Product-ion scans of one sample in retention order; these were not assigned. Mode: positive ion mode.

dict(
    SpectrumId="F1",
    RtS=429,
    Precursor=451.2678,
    mzs=np.array([449.402, 449.325, 449.249, 449.195, 435.368, 433.314, 389.333, 321.128, 294.251, 279.258, 245.231, 242.165, 239.166, 239.127, 218.146, 199.133, 195.104, 117.053]),
    intensities=np.array([594, 999, 496, 552, 726, 594, 377, 650, 384, 377, 419, 447, 454, 754, 391, 447, 433, 370])
)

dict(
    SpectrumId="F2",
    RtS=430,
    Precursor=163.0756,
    mzs=np.array([163.075, 105.035]),
    intensities=np.array([999, 276])
)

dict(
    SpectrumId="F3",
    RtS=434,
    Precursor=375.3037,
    mzs=np.array([293.187, 292.232, 269.189, 265.205, 251.177, 249.167, 231.217, 223.181, 222.111, 211.133, 208.116, 197.117, 195.067, 180.065, 169.108, 165.068, 143.073, 112.089]),
    intensities=np.array([632, 678, 597, 666, 632, 678, 655, 574, 632, 747, 735, 862, 620, 678, 701, 574, 758, 999])
)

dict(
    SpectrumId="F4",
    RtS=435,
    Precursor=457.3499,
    mzs=np.array([457.347, 455.349, 455.273, 455.134, 441.340, 437.342, 430.287, 421.328, 414.377, 411.219, 346.328, 327.131, 325.117, 196.982, 135.127, 130.044, 118.089, 95.083]),
    intensities=np.array([999, 109, 57, 61, 115, 47, 48, 61, 62, 48, 46, 133, 48, 67, 52, 52, 60, 57])
)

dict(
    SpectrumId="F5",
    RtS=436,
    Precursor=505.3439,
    mzs=np.array([505.349, 503.389, 503.348, 503.309, 503.268, 467.232, 444.304, 376.221, 369.317, 362.239, 279.224, 245.122, 219.135, 209.146, 199.009, 193.124, 123.105, 107.072]),
    intensities=np.array([999, 58, 74, 140, 61, 61, 55, 50, 57, 56, 68, 59, 53, 72, 58, 54, 82, 51])
)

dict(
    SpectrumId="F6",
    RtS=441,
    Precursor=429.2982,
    mzs=np.array([429.302, 427.313, 427.247, 395.365, 325.232, 285.229, 268.169, 259.158, 223.127, 197.080, 167.091, 163.102, 160.125, 152.074, 151.141, 151.116, 113.073, 83.086]),
    intensities=np.array([380, 999, 347, 217, 181, 128, 121, 149, 157, 223, 132, 125, 136, 130, 128, 130, 185, 121])
)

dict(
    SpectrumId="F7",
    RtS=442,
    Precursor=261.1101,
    mzs=np.array([261.110, 259.086, 247.146, 245.219, 218.949, 203.038, 179.148, 175.157, 167.141, 163.151, 147.999, 133.099]),
    intensities=np.array([999, 28, 20, 79, 26, 30, 29, 34, 29, 32, 10, 21])
)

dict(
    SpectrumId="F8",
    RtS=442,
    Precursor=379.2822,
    mzs=np.array([377.326, 377.288, 377.266, 377.140, 375.884, 363.312, 339.150, 336.176, 307.266, 279.174, 255.168, 235.270, 198.081, 135.122, 127.053, 116.067, 112.088, 89.064]),
    intensities=np.array([520, 389, 389, 240, 340, 260, 489, 879, 419, 330, 669, 500, 430, 380, 539, 859, 999, 210])
)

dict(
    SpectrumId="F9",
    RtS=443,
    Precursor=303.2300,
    mzs=np.array([301.222, 275.250, 247.141, 215.047, 145.087, 124.913, 107.071, 93.061, 89.064, 89.018]),
    intensities=np.array([295, 514, 457, 436, 725, 148, 999, 457, 619, 521])
)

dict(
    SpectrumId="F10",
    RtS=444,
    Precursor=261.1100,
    mzs=np.array([261.109, 253.063, 245.236, 243.111, 227.191, 191.176, 189.153, 189.104, 161.125, 161.113, 97.100, 93.874, 80.030]),
    intensities=np.array([999, 24, 34, 13, 15, 16, 12, 14, 19, 22, 19, 12, 20])
)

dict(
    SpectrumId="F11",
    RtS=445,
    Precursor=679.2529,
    mzs=np.array([677.484, 677.421, 376.328, 366.138, 366.090, 365.137, 338.109, 337.107, 325.202]),
    intensities=np.array([42, 43, 38, 240, 58, 999, 134, 710, 39])
)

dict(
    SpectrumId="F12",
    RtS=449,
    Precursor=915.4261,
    mzs=np.array([603.318, 602.317, 601.310, 601.157, 545.250, 527.238, 471.163, 315.095, 259.031]),
    intensities=np.array([83, 362, 999, 33, 54, 51, 30, 131, 48])
)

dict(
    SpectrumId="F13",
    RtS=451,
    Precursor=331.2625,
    mzs=np.array([329.243, 314.236, 261.170, 244.209, 243.200, 211.154, 211.135, 194.136, 190.090, 170.089, 163.108, 161.134, 157.121, 150.066, 149.059, 137.060, 98.967, 95.085]),
    intensities=np.array([864, 290, 338, 412, 331, 290, 297, 290, 304, 338, 398, 392, 351, 344, 999, 473, 432, 553])
)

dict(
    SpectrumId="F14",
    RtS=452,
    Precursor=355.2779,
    mzs=np.array([355.280, 353.371, 353.266, 353.237, 353.206, 338.313, 337.229, 332.302, 331.297, 313.304, 283.273, 265.256, 265.229, 248.242, 219.118, 129.097, 95.084, 93.035]),
    intensities=np.array([999, 83, 152, 89, 226, 75, 79, 108, 299, 91, 100, 106, 96, 81, 85, 104, 129, 91])
)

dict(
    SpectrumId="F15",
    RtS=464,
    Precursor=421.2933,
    mzs=np.array([421.287, 419.357, 419.279, 419.215, 385.282, 343.182, 311.059, 293.110, 278.251, 239.161, 237.058, 230.188, 227.185, 218.161, 199.003, 180.990, 149.027, 99.116]),
    intensities=np.array([999, 134, 173, 142, 145, 116, 163, 194, 119, 178, 243, 157, 111, 139, 116, 741, 126, 116])
)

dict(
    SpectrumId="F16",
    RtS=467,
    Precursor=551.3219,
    mzs=np.array([551.317, 549.414, 549.371, 549.343, 549.306, 504.276, 477.250, 449.249, 359.287, 254.156, 234.156, 231.183, 224.203, 220.063, 207.102, 181.050, 124.088, 81.030]),
    intensities=np.array([999, 87, 59, 61, 130, 55, 171, 79, 57, 62, 67, 55, 63, 65, 65, 54, 63, 66])
)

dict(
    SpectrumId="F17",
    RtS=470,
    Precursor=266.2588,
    mzs=np.array([266.257, 249.150, 247.226, 242.075, 231.151, 226.095, 149.137, 136.120, 123.121, 121.107, 111.118, 98.985, 97.107, 96.094, 95.082, 91.059, 85.099, 81.068]),
    intensities=np.array([345, 753, 925, 222, 678, 407, 592, 629, 863, 753, 999, 555, 543, 827, 444, 802, 802, 901])
)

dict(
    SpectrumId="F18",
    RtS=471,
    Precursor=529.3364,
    mzs=np.array([527.367, 455.270, 452.340, 382.191, 381.188, 339.268, 325.137, 283.160, 269.065, 251.055, 251.002, 245.135, 228.208, 223.059, 208.136, 195.070, 179.041, 165.083]),
    intensities=np.array([169, 207, 137, 130, 706, 137, 585, 137, 630, 999, 135, 296, 144, 159, 144, 265, 130, 149])
)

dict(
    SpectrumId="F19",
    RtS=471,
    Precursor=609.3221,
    mzs=np.array([609.323, 553.248, 507.267, 451.181, 447.363, 409.199, 329.202, 328.326, 310.229, 301.194, 297.230, 295.226, 295.080, 281.253, 281.115, 279.254, 277.216, 177.159]),
    intensities=np.array([999, 91, 61, 70, 70, 60, 63, 71, 73, 64, 84, 95, 60, 66, 67, 61, 79, 61])
)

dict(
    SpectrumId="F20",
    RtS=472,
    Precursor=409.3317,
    mzs=np.array([409.327, 335.265, 321.232, 307.229, 293.215, 265.185, 261.193, 251.171, 237.162, 232.172, 191.112, 179.111, 177.089, 165.089, 153.086, 151.077, 130.029, 95.053]),
    intensities=np.array([450, 277, 277, 537, 553, 768, 297, 351, 318, 318, 371, 384, 999, 450, 314, 355, 318, 281])
)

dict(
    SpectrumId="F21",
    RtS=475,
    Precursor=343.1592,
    mzs=np.array([343.155, 341.280, 341.261, 341.180, 341.068, 326.039, 247.233, 164.075, 163.075, 163.031, 125.125, 105.031, 83.081]),
    intensities=np.array([32, 47, 50, 51, 44, 65, 47, 139, 999, 154, 51, 166, 38])
)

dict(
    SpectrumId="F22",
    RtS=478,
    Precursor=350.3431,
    mzs=np.array([350.347, 348.302, 341.317, 333.154, 280.278, 275.833, 252.233, 184.155, 155.182, 151.154, 116.055, 114.092, 111.119, 109.074, 95.093, 88.110]),
    intensities=np.array([999, 59, 37, 102, 73, 29, 71, 112, 198, 122, 37, 100, 102, 90, 94, 108])
)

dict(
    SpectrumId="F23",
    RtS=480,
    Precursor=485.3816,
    mzs=np.array([485.374, 483.345, 483.315, 447.416, 445.286, 443.257, 425.309, 339.340, 322.348, 299.063, 243.006, 227.127, 219.106, 191.113, 182.175, 173.109, 150.097, 125.051]),
    intensities=np.array([999, 169, 181, 210, 214, 169, 296, 234, 197, 177, 185, 247, 197, 173, 263, 234, 193, 296])
)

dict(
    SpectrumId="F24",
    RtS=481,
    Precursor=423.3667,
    mzs=np.array([423.368, 406.346, 367.198, 349.177, 299.276, 284.248, 269.227, 249.145, 245.226, 243.210, 233.229, 229.199, 217.046, 195.173, 180.991, 161.094, 125.104, 109.104]),
    intensities=np.array([999, 259, 277, 616, 299, 290, 250, 268, 236, 254, 236, 232, 272, 227, 433, 254, 361, 370])
)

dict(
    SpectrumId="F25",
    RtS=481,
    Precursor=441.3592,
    mzs=np.array([441.359, 439.404, 425.303, 423.297, 423.260, 416.329, 323.271, 261.181, 259.208, 229.121, 208.122, 199.137, 190.133, 185.125, 175.130, 162.130, 161.140, 111.113]),
    intensities=np.array([999, 116, 108, 96, 108, 96, 114, 133, 101, 101, 98, 111, 143, 151, 96, 116, 149, 101])
)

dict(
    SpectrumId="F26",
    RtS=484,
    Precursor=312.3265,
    mzs=np.array([312.331, 310.328, 310.240, 293.210, 276.876, 270.172, 257.268, 256.260, 256.201, 227.224, 205.184, 199.160, 197.132, 186.206, 149.064, 147.111, 114.097, 105.031]),
    intensities=np.array([999, 84, 51, 101, 90, 54, 62, 133, 87, 132, 96, 90, 92, 53, 183, 76, 126, 140])
)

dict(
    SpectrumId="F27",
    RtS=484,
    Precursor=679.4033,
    mzs=np.array([679.406, 677.470, 677.412, 625.356, 623.327, 618.380, 554.388, 423.201, 366.143, 365.130, 337.102, 335.200, 309.275, 285.089, 233.174, 229.032, 183.030, 175.135]),
    intensities=np.array([999, 42, 34, 32, 51, 35, 34, 33, 94, 294, 230, 46, 36, 42, 46, 51, 36, 50])
)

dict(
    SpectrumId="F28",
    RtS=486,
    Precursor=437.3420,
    mzs=np.array([437.343, 435.323, 420.329, 417.301, 357.287, 299.248, 256.139, 240.151, 224.116, 220.106, 219.189, 199.136, 198.172, 173.134, 159.118, 125.063, 101.073, 95.040]),
    intensities=np.array([999, 35, 36, 31, 32, 29, 31, 35, 38, 31, 32, 36, 35, 77, 59, 32, 33, 33])
)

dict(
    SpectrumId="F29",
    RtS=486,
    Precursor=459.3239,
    mzs=np.array([459.323, 457.369, 457.344, 457.311, 441.355, 440.356, 440.302, 439.359, 393.316, 329.141, 315.241, 303.214, 231.176, 205.164, 196.149, 147.112, 136.118, 93.075]),
    intensities=np.array([999, 158, 151, 69, 65, 73, 78, 194, 69, 59, 61, 79, 60, 81, 69, 61, 66, 62])
)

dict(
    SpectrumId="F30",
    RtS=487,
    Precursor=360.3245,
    mzs=np.array([360.320, 343.149, 325.178, 267.248, 261.194, 164.081, 163.072]),
    intensities=np.array([999, 49, 167, 133, 179, 153, 283])
)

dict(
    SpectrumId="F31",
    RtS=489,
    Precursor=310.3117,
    mzs=np.array([291.152, 287.081, 243.871, 175.106, 171.178, 171.105, 125.135, 123.111, 111.116, 109.105]),
    intensities=np.array([488, 500, 226, 476, 464, 464, 654, 131, 630, 999])
)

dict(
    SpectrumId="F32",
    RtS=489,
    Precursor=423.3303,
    mzs=np.array([421.355, 407.365, 406.329, 405.342, 405.304, 382.355, 352.274, 293.116, 264.244, 245.224, 243.208, 207.163, 195.129, 189.159, 180.991, 161.111, 123.081, 97.065]),
    intensities=np.array([809, 312, 327, 999, 546, 346, 341, 336, 356, 414, 312, 322, 317, 419, 833, 477, 370, 283])
)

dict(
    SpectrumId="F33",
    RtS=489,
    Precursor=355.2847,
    mzs=np.array([355.285, 349.223, 337.278, 330.275, 279.808, 279.226, 252.173, 243.222, 243.112, 99.061, 97.053, 80.009]),
    intensities=np.array([999, 100, 91, 139, 54, 191, 145, 336, 194, 170, 239, 54])
)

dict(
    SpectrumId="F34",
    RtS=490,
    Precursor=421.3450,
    mzs=np.array([419.303, 419.254, 419.179, 400.216, 395.217, 283.218, 270.221, 239.150, 229.186, 225.225, 225.171, 205.155, 193.147, 193.098, 189.145, 179.175, 173.136, 121.098]),
    intensities=np.array([834, 646, 834, 917, 670, 999, 964, 940, 729, 881, 764, 764, 658, 623, 634, 623, 881, 670])
)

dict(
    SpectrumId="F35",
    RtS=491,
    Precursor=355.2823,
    mzs=np.array([353.281, 353.249, 353.199, 331.312, 265.231, 262.245, 261.816, 219.207, 195.118, 155.963, 125.084, 97.100]),
    intensities=np.array([366, 533, 450, 600, 749, 866, 300, 816, 833, 183, 933, 999])
)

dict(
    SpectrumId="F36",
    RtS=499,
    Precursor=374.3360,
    mzs=np.array([374.337, 372.337, 359.221, 358.244, 357.059, 355.330, 355.295, 336.191, 285.164, 253.168, 181.095, 178.066, 149.062, 121.953]),
    intensities=np.array([999, 33, 37, 15, 21, 34, 27, 16, 30, 22, 48, 12, 42, 38])
)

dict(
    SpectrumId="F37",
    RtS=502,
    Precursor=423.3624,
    mzs=np.array([423.356, 421.388, 421.350, 405.351, 269.233, 227.183, 205.199, 205.151, 203.179, 193.160, 191.175, 180.981, 173.136, 156.102, 135.120, 119.089, 109.106, 93.068]),
    intensities=np.array([999, 352, 310, 357, 256, 250, 335, 295, 262, 310, 355, 371, 464, 248, 343, 312, 298, 386])
)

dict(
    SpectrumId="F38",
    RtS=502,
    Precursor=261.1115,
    mzs=np.array([261.111, 259.277]),
    intensities=np.array([999, 33])
)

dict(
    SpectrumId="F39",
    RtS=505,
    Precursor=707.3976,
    mzs=np.array([707.399, 654.319, 653.349, 651.355, 651.274, 579.288, 505.274, 475.195, 473.296, 407.316, 366.142, 365.148, 338.288, 337.096, 295.001, 277.136, 223.021, 117.087]),
    intensities=np.array([999, 55, 91, 73, 54, 91, 54, 65, 53, 48, 107, 92, 53, 139, 60, 54, 57, 130])
)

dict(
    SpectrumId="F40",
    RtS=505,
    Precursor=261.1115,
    mzs=np.array([261.110, 259.195, 254.897]),
    intensities=np.array([999, 178, 58])
)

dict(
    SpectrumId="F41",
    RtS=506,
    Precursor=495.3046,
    mzs=np.array([495.310, 493.334, 457.375, 434.248, 381.378, 375.375, 296.294, 244.210, 239.152, 238.215, 237.222, 227.143, 195.143, 193.095, 181.081, 179.150, 176.100, 97.068]),
    intensities=np.array([999, 42, 32, 33, 56, 37, 32, 45, 37, 38, 36, 52, 34, 50, 45, 44, 33, 52])
)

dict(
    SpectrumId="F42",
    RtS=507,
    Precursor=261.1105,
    mzs=np.array([244.126]),
    intensities=np.array([999])
)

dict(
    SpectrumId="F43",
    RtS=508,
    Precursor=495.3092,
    mzs=np.array([495.312, 493.416, 493.357, 492.377, 492.229, 476.392, 459.356, 279.229, 229.114, 215.162, 209.103, 181.110, 180.150, 179.143, 175.152, 133.086, 107.049, 93.048]),
    intensities=np.array([999, 105, 135, 198, 111, 130, 149, 135, 128, 126, 102, 102, 98, 120, 134, 100, 120, 98])
)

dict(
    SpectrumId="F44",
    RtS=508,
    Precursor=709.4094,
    mzs=np.array([709.406, 707.593, 707.502, 707.400, 706.542, 652.324, 577.264, 533.170, 477.182, 448.274, 380.224, 368.915, 365.139, 340.278, 338.090, 269.208, 243.160, 201.148]),
    intensities=np.array([574, 71, 154, 999, 83, 68, 104, 66, 88, 89, 104, 82, 158, 70, 69, 84, 70, 68])
)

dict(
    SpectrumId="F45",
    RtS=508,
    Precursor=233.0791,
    mzs=np.array([233.077, 135.118]),
    intensities=np.array([999, 121])
)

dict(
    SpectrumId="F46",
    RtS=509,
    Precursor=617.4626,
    mzs=np.array([617.469, 615.468, 615.421, 615.373, 614.454, 429.376, 426.343, 413.371, 341.214, 335.218, 335.200, 333.194, 319.217, 279.236, 195.123, 193.089, 165.133, 118.092]),
    intensities=np.array([999, 523, 222, 176, 70, 79, 80, 93, 164, 171, 167, 75, 105, 85, 79, 68, 96, 70])
)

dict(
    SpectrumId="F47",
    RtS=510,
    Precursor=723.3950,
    mzs=np.array([723.396, 721.468, 721.333, 668.343, 668.297, 667.340, 667.281, 611.267, 593.243, 556.212, 555.172, 537.186, 521.292, 465.215, 355.258, 348.161, 323.174, 207.059]),
    intensities=np.array([999, 30, 32, 77, 72, 171, 36, 130, 40, 33, 66, 36, 64, 56, 30, 45, 34, 32])
)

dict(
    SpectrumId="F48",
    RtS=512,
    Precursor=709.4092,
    mzs=np.array([709.410, 707.466, 707.378, 706.469, 653.347, 651.333, 579.272, 495.386, 453.255, 426.108, 380.298, 369.356, 365.126, 337.075, 321.208, 233.078, 162.105, 101.060]),
    intensities=np.array([999, 307, 163, 120, 194, 122, 268, 120, 168, 163, 139, 128, 516, 194, 183, 113, 133, 161])
)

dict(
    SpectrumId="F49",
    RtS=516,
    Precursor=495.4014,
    mzs=np.array([495.397, 477.373, 463.394, 451.306, 242.198, 241.177, 223.171, 223.149, 221.159, 213.146, 196.144, 195.067, 181.165, 175.085, 173.996, 133.109, 123.082, 107.043]),
    intensities=np.array([999, 709, 419, 413, 318, 430, 452, 463, 491, 430, 318, 301, 307, 329, 324, 335, 352, 346])
)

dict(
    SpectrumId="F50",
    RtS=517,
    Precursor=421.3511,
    mzs=np.array([339.252, 263.210, 243.160, 237.056, 231.213, 225.172, 211.145, 207.185, 207.143, 192.117, 191.160, 189.162, 188.113, 187.146, 185.154, 180.987, 173.133, 122.096]),
    intensities=np.array([321, 368, 421, 461, 368, 315, 298, 351, 368, 380, 327, 415, 292, 351, 304, 999, 304, 310])
)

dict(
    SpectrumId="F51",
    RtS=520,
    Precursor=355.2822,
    mzs=np.array([355.282, 353.320, 353.289, 353.253, 339.300, 314.308, 313.314, 296.306, 284.292, 177.168, 147.086, 103.080]),
    intensities=np.array([999, 87, 43, 85, 75, 39, 94, 85, 155, 105, 181, 133])
)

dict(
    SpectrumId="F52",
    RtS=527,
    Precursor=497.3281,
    mzs=np.array([497.328, 495.388, 479.299, 461.327, 453.369, 299.245, 250.222, 241.152, 239.138, 224.177, 223.144, 221.132, 215.129, 213.139, 209.114, 161.139, 159.063, 113.059]),
    intensities=np.array([999, 70, 67, 105, 73, 65, 87, 83, 86, 110, 69, 83, 77, 96, 80, 75, 80, 79])
)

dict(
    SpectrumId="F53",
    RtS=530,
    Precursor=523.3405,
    mzs=np.array([523.344, 521.394, 505.420, 503.416, 487.417, 449.421, 324.266, 243.138, 241.181, 236.099, 213.172, 171.121, 165.128, 129.053, 127.047, 107.079, 95.073, 93.069]),
    intensities=np.array([999, 91, 68, 101, 85, 66, 117, 61, 86, 74, 85, 78, 70, 85, 82, 68, 76, 69])
)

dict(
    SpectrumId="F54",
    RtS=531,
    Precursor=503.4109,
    mzs=np.array([503.416, 486.379, 485.406, 468.396, 467.369, 263.238, 261.230, 224.175, 223.170, 205.160, 187.149, 175.149, 163.152, 159.115, 135.116, 121.102, 95.087, 93.073]),
    intensities=np.array([665, 227, 999, 168, 206, 369, 273, 203, 496, 337, 396, 179, 182, 299, 175, 297, 361, 221])
)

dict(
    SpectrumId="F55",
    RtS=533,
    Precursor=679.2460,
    mzs=np.array([677.471, 675.530, 664.487, 494.432, 421.281, 367.137, 366.142, 366.053, 365.139, 365.099, 365.062, 339.169, 338.104, 337.105, 309.312, 286.131, 284.172, 234.193]),
    intensities=np.array([94, 83, 106, 106, 86, 145, 175, 92, 999, 97, 95, 102, 132, 396, 95, 99, 117, 83])
)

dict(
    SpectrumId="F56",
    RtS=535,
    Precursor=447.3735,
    mzs=np.array([445.374, 445.230, 445.147, 432.386, 429.273, 411.323, 343.160, 265.167, 259.188, 243.114, 220.138, 205.192, 187.099, 177.016, 151.145, 139.075, 127.076, 95.085]),
    intensities=np.array([253, 999, 216, 183, 192, 196, 245, 179, 245, 232, 196, 187, 322, 179, 163, 294, 200, 220])
)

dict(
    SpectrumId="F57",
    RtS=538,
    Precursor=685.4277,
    mzs=np.array([685.428, 683.529, 683.465, 407.321, 407.299, 403.219, 374.308, 360.304, 324.213, 306.190, 294.218, 243.171, 221.160, 189.155, 189.102, 179.106, 159.144, 126.056]),
    intensities=np.array([999, 235, 129, 106, 110, 144, 133, 112, 105, 112, 129, 129, 146, 148, 105, 131, 149, 172])
)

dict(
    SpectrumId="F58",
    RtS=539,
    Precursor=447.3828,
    mzs=np.array([447.383, 445.375, 445.235, 445.205, 445.121, 321.197, 319.306, 290.296, 274.127, 251.246, 195.141, 186.172, 186.155, 169.093, 163.077, 125.126, 121.068, 111.087]),
    intensities=np.array([999, 399, 641, 455, 190, 246, 220, 194, 198, 224, 190, 224, 205, 216, 418, 276, 377, 224])
)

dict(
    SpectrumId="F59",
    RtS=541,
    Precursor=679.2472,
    mzs=np.array([677.501, 677.449, 676.485, 663.442, 663.392, 658.448, 383.136, 379.162, 366.131, 365.137, 337.107, 335.188, 327.153, 301.194, 202.121, 199.173, 193.055, 175.144]),
    intensities=np.array([97, 76, 100, 104, 70, 64, 68, 82, 232, 999, 420, 84, 87, 72, 62, 94, 71, 70])
)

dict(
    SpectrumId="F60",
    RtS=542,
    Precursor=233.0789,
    mzs=np.array([231.114, 118.950, 92.049]),
    intensities=np.array([606, 835, 999])
)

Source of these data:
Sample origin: Homo sapiens
Mass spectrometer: maXis
Clinical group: deceased
Extract: 80% methanol
Method: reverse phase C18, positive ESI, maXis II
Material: skin swab
Treatment: decomposition of donor body outdoors
Project: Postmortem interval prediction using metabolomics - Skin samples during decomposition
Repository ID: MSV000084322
